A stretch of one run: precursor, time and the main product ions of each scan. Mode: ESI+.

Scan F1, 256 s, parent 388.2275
high, 25-100% | 179.1152; 304.1663; 209.1296; 334.1748; 125.0699
mid, 5-25% | 207.1139; 110.0687; 370.2051; 226.1547; 180.1202

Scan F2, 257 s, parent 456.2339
high, 25-100% | 286.1405; 189.0848; 171.0763; 143.0809
mid, 5-25% | 343.1576; 287.1464; 127.0869; 256.1306; 211.1087; 152.0666

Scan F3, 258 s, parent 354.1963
high, 25-100% | 211.1085
mid, 5-25% | 141.0659; 212.1068; 183.1103; 337.1489; 235.1227; 269.1300; 187.1081; 229.1360; 237.0171

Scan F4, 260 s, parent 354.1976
high, 25-100% | 211.1084
mid, 5-25% | 228.1339; 165.0964; 141.0644; 123.0556; 196.1059; 103.0389; 336.1581; 151.0456; 337.1620

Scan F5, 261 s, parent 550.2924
high, 25-100% | 209.1272; 514.2394; 304.1652; 496.2300; 532.2486; 436.2048; 515.2442
mid, 5-25% | 533.2494; 179.1143; 334.1749

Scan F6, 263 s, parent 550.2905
high, 25-100% | 209.1284; 514.2432; 304.1638; 532.2540; 179.1159; 210.1309; 436.2093; 496.2330; 515.2432; 207.1091

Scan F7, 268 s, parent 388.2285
high, 25-100% | 304.1660; 179.1176; 209.1297; 207.1124
mid, 5-25% | 238.1547; 305.1708; 125.0731; 226.1584; 180.1210; 352.1872

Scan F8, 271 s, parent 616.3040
high, 25-100% | 580.2482; 598.2528; 581.2498; 562.2374; 370.1735; 275.1407
mid, 5-25% | 478.2169; 136.0744; 245.1259; 582.2562

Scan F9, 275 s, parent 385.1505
high, 25-100% | 179.1169; 304.1643; 209.1270; 238.1535; 207.1137; 136.0622
mid, 5-25% | 134.0261; 334.1755; 226.1520; 352.1858

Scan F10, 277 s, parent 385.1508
high, 25-100% | 304.1653; 136.0607; 179.1176; 238.1556; 134.0286; 209.1270; 207.1119
mid, 5-25% | 334.1758; 136.0269; 156.0791

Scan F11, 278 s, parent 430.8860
high, 25-100% | 270.9297; 252.9190
mid, 5-25% | 350.8953; 234.9079; 190.9677; 187.1075; 288.9396; 172.9454; 159.1121; 154.9435

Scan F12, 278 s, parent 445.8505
high, 25-100% | 285.8943; 267.8842; 249.8707
mid, 5-25% | 270.9305; 268.8931; 250.8753; 365.8652; 215.1163; 347.8468; 187.1018

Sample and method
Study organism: Colostethus panamansis
MS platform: maXis
Setting: ventral skin
Medium: R2A broth
Extract: ethyl acetate
Project: 3D molecular cartography of the Panamanian rocket frog Colostethus panamansis (Dendrobatidae)
Tags: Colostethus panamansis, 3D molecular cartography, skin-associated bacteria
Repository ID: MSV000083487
